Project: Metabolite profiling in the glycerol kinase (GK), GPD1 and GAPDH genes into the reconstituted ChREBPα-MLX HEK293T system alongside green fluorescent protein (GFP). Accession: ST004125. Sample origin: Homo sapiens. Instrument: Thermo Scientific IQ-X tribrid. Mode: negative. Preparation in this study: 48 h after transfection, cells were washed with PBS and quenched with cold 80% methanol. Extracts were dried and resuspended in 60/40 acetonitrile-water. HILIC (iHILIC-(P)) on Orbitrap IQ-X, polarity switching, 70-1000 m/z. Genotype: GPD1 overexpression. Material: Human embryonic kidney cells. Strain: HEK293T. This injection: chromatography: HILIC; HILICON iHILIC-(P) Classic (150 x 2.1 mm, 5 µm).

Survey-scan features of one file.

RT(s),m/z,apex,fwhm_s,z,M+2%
897,482.871,5.5e4,14,-,-
897,368.383,4.7e4,13,2,-
897,211.953,4.6e4,20,-,-
897,256.927,4.4e4,20,-,-
897,480.852,4.1e4,14,-,-
897,177.947,3.7e4,16,-,-
897,190.955,3.6e4,22,-,-
897,522.863,3.5e4,14,-,-
897,199.955,2.9e4,22,-,-
897,269.958,2.8e4,20,-,-
897,244.963,2.7e4,19,-,-
897,505.848,2.6e4,16,-,-
897,588.835,2.3e4,14,-,-
897,283.911,2.3e4,14,-,-
897,305.919,2.1e4,16,-,-
897,213.971,2.1e4,21,-,-
897,162.966,1.8e4,19,-,-
897,122.972,1.7e4,24,-,-
897,162.952,1.7e4,19,-,-
897,468.855,1.6e4,13,-,-
897,302.920,1.6e4,16,-,-
897,319.935,1.6e4,16,-,-
897,688.763,1.6e4,8,-,-
899,673.765,7.0e4,9,1,-
899,620.783,7.0e4,11,-,-
899,693.761,6.1e4,9,1,-
899,640.779,5.7e4,9,1,-
899,726.747,5.3e4,9,1,-
899,746.744,4.6e4,8,1,-
899,567.801,3.9e4,9,-,-
899,587.796,3.8e4,12,-,-
899,779.729,3.1e4,9,-,-
899,799.725,2.7e4,8,-,-
899,832.711,2.2e4,11,-,-
899,852.708,1.9e4,9,-,-
899,905.689,1.6e4,6,-,-
899,885.693,1.4e4,8,-,-
900,734.734,8.0e4,9,1,-
900,840.698,7.2e4,11,1,-
900,701.748,3.9e4,8,-,-
900,787.716,2.5e4,8,-,-
900,807.712,1.8e4,6,-,-
900,774.726,1.8e4,9,-,-
900,312.914,1.8e4,14,-,-
902,681.752,4.3e4,8,-,-
902,648.766,3.9e4,8,-,-
902,754.730,3.2e4,8,-,-
904,575.788,4.0e4,8,-,-
904,742.721,3.4e4,8,-,-
904,500.824,2.1e4,11,-,-
905,562.798,2.2e5,9,-,-
905,628.770,2.0e5,11,1,8
905,383.856,1.9e5,6,1,-
905,96.988,1.6e5,6,-,-
905,99.006,1.5e5,8,-,-
905,750.708,1.4e5,6,-,-
905,164.978,1.4e5,25,-,-
905,766.682,1.2e5,8,-,-
905,856.672,1.2e5,8,-,-
905,392.880,1.1e5,8,-,-
905,636.757,1.1e5,6,1,-
905,147.963,1.0e5,8,-,-
905,603.771,9.6e4,6,-,-
905,872.646,9.3e4,6,-,-
905,611.758,9.2e4,6,-,-
905,664.740,8.4e4,5,-,-
905,415.858,8.3e4,8,-,-
905,477.811,7.4e4,6,-,-
905,206.950,7.0e4,19,-,-
905,591.762,6.9e4,6,-,-
905,705.713,6.5e4,6,-,-
905,689.739,6.4e4,6,1,-
905,81.991,6.4e4,8,-,-
905,717.723,6.3e4,5,-,-
905,684.736,6.1e4,6,-,-
905,359.870,6.1e4,8,-,-
905,725.709,6.0e4,6,-,-
905,583.775,6.0e4,5,-,-
905,656.753,6.0e4,6,-,-
905,498.845,5.9e4,6,-,-
905,697.726,5.6e4,5,-,-
905,758.695,5.4e4,6,-,-
905,709.735,5.2e4,8,-,-
905,469.824,5.1e4,6,-,-
905,481.829,5.0e4,8,-,-
905,272.901,4.8e4,9,-,-
905,668.762,4.4e4,9,-,-
905,595.784,4.4e4,8,-,-
905,142.996,4.2e4,9,-,-
905,182.989,4.0e4,22,-,-
905,425.330,3.9e4,6,-,-
905,417.343,3.8e4,5,-,-
905,138.999,3.3e4,6,-,-
905,80.012,3.1e4,9,-,-
905,686.736,3.1e4,5,-,-
905,84.991,3.0e4,5,-,-
905,790.700,3.0e4,6,-,-
905,364.361,2.8e4,6,-,-
905,356.374,2.8e4,11,-,-
905,806.674,2.7e4,6,-,-
